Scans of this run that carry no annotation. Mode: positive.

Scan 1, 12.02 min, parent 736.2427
175.1339|8
331.2121|5
389.2506|5
433.2773|7
447.2910|5
491.3185|7
505.3333|9
549.3608|9
563.3740|8
607.4035|9
651.4301|6
665.4440|12
709.4739|6
723.4888|9
730.7392|7
731.0013|8
734.0121|8
736.2433|100

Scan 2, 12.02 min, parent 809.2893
175.1336|14
389.2501|24
505.3334|15
549.3600|13
563.3796|13
637.4235|13
651.4276|14
665.4438|13
695.4536|16
709.4684|16
723.4808|14
781.5305|14
806.5694|24
806.8160|14
806.8966|19
807.2326|18
807.5676|24
809.2896|100

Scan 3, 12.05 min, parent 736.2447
117.0914|8
433.2767|10
447.2943|8
491.3205|8
505.3372|7
535.3455|6
549.3621|7
550.3618|7
555.3596|6
563.3774|6
607.4033|14
621.4193|7
651.4299|7
665.4457|12
709.4708|11
723.4894|8
730.7495|7
736.2468|100

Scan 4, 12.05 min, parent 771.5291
375.2383|12
433.2799|12
447.2960|13
491.3207|17
505.3345|18
549.3655|15
593.3914|12
607.4083|21
651.4316|20
665.4460|22
704.6165|18
709.4721|24
710.4694|13
723.4881|16
766.0325|12
767.5245|24
769.2679|17
771.5305|100

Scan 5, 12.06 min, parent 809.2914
175.1346|11
389.2495|12
491.3204|17
505.3343|17
563.3749|11
579.3757|11
607.4044|13
637.4114|12
651.4338|16
679.4605|12
709.4739|13
806.5593|19
806.8179|12
806.9033|22
807.2382|14
807.3013|14
807.5612|13
809.2938|100

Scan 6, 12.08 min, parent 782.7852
115.0760|38
175.1312|42
219.1604|57
446.2858|68
505.3306|44
549.3690|41
563.3795|51
607.4049|48
608.4056|45
651.4315|54
723.4861|51
736.4927|57
761.7617|45
778.7888|42
779.5276|72
779.8715|55
780.1898|87
782.7886|100

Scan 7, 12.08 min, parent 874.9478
117.0916|50
173.1171|25
175.1337|25
219.1596|32
233.1725|24
505.3326|28
563.3738|28
593.2759|40
607.4088|25
621.4174|30
679.4599|26
839.5720|25
871.5834|75
871.9348|91
872.2565|92
872.5828|100
872.9255|40
874.9486|43

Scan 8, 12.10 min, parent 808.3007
117.0918|43
175.1319|71
233.1790|35
439.2765|40
447.2934|40
477.3028|32
535.3450|33
555.3613|37
607.4011|48
665.4438|42
677.4363|32
695.4570|33
709.4756|41
710.4733|32
802.7958|39
804.0480|44
806.5620|51
808.3054|100

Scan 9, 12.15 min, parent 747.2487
115.0751|7
117.0921|8
233.1710|7
266.1762|8
375.2356|10
433.2789|10
477.3047|8
491.3185|8
505.3285|9
535.3436|8
563.3759|8
621.4141|8
665.4406|10
709.4766|8
710.4739|7
723.4866|10
741.4948|10
747.2511|100

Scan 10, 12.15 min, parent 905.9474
113.0569|8
115.0752|8
161.1163|8
175.1335|10
219.1540|9
433.2721|9
492.3239|8
549.3596|11
563.3755|9
621.4185|10
679.4540|9
709.4716|12
723.4761|7
781.5316|9
869.5784|8
903.9612|23
904.3018|37
905.9494|100

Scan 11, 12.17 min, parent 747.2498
115.0757|9
117.0914|9
179.1140|8
433.2774|9
505.3292|12
549.3635|11
593.3902|12
607.4070|11
621.4203|10
665.4432|11
709.4658|19
723.4896|13
741.4963|10
741.7546|13
742.0057|9
742.2547|8
745.0201|13
747.2507|100

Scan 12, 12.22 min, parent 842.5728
117.0905|6
175.1322|6
233.1734|6
389.2499|6
433.2740|4
447.2882|10
505.3346|8
563.3751|6
621.4194|8
679.4564|6
723.4802|5
737.5014|6
795.5406|7
839.4973|5
839.5786|5
840.5866|15
840.9186|33
842.5735|100

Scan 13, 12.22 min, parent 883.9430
113.0600|52
115.0763|77
117.0921|84
161.1180|93
173.1152|54
175.1330|67
215.1474|47
233.1751|68
389.2503|53
447.2940|50
505.3379|53
549.3600|46
607.3989|53
609.2671|100
621.4159|55
665.4465|71
679.4543|56
781.5300|47

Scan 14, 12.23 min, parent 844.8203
115.0757|7
447.2907|6
505.3343|6
563.3732|6
665.4422|4
679.4559|9
737.4980|5
738.5083|4
767.5114|5
840.5801|6
840.9178|10
841.2554|17
841.5836|9
841.9251|6
842.2384|80
842.5729|100
842.9083|75
843.2411|38

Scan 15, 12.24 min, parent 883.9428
115.0759|49
117.0903|92
175.1330|74
208.1348|46
233.1760|75
313.1981|44
447.2896|55
491.3141|62
505.3313|82
591.2623|45
609.2673|100
610.2698|49
665.4432|64
709.4684|54
723.4850|83
737.4975|49
781.5313|59
839.5720|46

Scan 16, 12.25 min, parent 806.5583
161.1165|39
447.2883|51
491.3176|41
505.3306|55
549.3600|47
563.3729|41
593.3866|47
607.4002|42
621.4064|46
651.4300|82
665.4481|50
709.4682|56
723.4802|42
753.4934|48
767.5146|43
803.5312|53
803.7822|61
806.5566|100

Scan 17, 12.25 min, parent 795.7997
161.1175|77
173.1175|77
175.1300|56
433.2768|62
491.3166|61
540.3546|59
549.3612|65
607.4056|68
651.4290|66
665.4448|94
695.4521|51
709.4705|100
723.4839|62
753.4966|56
767.5124|63
768.5170|57
793.5315|72
795.7963|87

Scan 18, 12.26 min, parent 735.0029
389.2515|25
433.2772|27
447.2919|44
491.3207|40
549.3627|34
563.3773|27
593.3899|25
607.4056|43
651.4277|34
665.4469|38
709.4709|45
723.4854|28
730.4964|24
730.7491|35
731.0024|25
731.4947|27
732.7485|30
735.0017|100

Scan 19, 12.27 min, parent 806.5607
117.0923|56
175.1333|64
417.2686|54
447.2977|61
461.2900|63
491.3200|62
535.3493|60
548.3503|64
549.3625|96
563.3715|69
607.4068|63
621.4138|100
665.4403|93
677.4501|56
695.4567|61
709.4680|67
803.8727|75
806.5590|83

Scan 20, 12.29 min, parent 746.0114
99.0805|44
103.0770|41
117.0902|50
447.2944|50
491.3233|68
535.3514|58
549.3638|48
550.3685|39
593.3835|43
606.3985|50
607.4019|100
621.4166|52
637.4152|38
651.4291|40
666.4529|38
723.4911|39
725.4830|40
746.0079|65

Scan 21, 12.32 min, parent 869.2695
117.0919|90
157.1024|58
173.1165|67
175.1324|87
219.1601|68
233.1728|75
375.2379|67
389.2480|85
447.2937|100
505.3332|73
651.4229|60
665.4443|77
679.4604|72
723.4843|60
839.5697|59
842.5685|87
842.9146|63
869.2675|64

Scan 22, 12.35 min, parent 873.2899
115.0749|25
175.1331|47
233.1753|32
447.2901|49
491.3144|32
505.3301|34
563.3738|42
593.2717|33
607.4042|32
621.4163|27
665.4424|26
679.4566|33
781.5229|27
795.5370|32
870.2707|27
871.3292|47
871.5778|100
873.2852|38

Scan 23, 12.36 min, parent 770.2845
186.1251|35
375.2329|40
389.2503|36
447.2898|37
491.3203|50
505.3316|52
549.3621|74
563.3730|56
607.3987|54
621.4146|43
651.4313|39
665.4457|92
709.4700|65
723.4828|49
753.5026|39
767.5153|100
768.5190|55
770.2836|51

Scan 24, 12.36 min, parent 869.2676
117.0917|90
157.1034|57
161.1159|66
173.1170|49
175.1324|100
233.1732|58
244.1638|43
389.2516|55
491.3137|42
505.3312|59
549.3558|59
563.3779|67
593.2733|77
621.4166|43
665.4405|73
679.4549|46
723.4836|64
724.4882|47

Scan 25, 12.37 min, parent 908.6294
115.0776|16
117.0906|26
175.1346|23
389.2527|20
505.3345|26
549.3594|18
607.4099|26
631.2507|45
632.2562|33
723.4843|17
781.5210|23
904.6327|17
905.6136|72
905.9460|100
906.2791|53
906.6144|68
906.9463|33
908.6302|26

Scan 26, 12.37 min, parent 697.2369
117.0905|44
266.1768|44
375.2383|48
389.2498|61
433.2739|71
447.2938|87
491.3181|97
505.3346|100
546.3624|49
549.3604|89
563.3719|79
593.3788|54
607.4011|87
608.4064|48
621.4136|64
651.4250|45
665.4471|79
694.2219|65

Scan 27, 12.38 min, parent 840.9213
117.0908|37
175.1321|24
233.1759|27
389.2496|25
433.2745|22
447.2938|26
505.3342|27
549.3644|22
563.3746|31
607.4049|23
665.4409|35
679.4581|32
737.5020|41
781.5258|24
837.5624|23
837.8965|25
839.2674|32
840.9242|100

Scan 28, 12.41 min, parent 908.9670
115.0764|24
117.0923|25
179.1155|17
233.1785|17
505.3391|20
563.3747|22
621.4175|19
631.2527|66
632.2585|31
679.4547|18
723.4855|21
905.6130|59
905.9512|100
906.2819|82
906.6103|56
906.9534|25
907.3042|18
908.9697|32

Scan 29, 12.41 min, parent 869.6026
117.0919|100
173.1185|63
175.1341|67
233.1767|57
389.2533|60
447.2947|66
491.3159|48
505.3363|78
563.3690|80
593.2735|82
621.4162|100
665.4467|47
679.4602|77
723.4865|98
737.5057|84
781.5276|47
839.5687|56
842.5692|54

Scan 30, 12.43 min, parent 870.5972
117.0932|100
173.1165|37
175.1319|67
233.1747|50
389.2495|42
447.2935|81
505.3349|49
549.3622|45
563.3771|88
621.4174|71
665.4508|89
679.4642|61
723.4948|59
737.5036|50
781.5320|45
795.5438|46
839.5654|39
870.6061|40

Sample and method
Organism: Cyanobacteria
Acquired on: maXis
Study: Cyanobacteria Plate 32 33 34
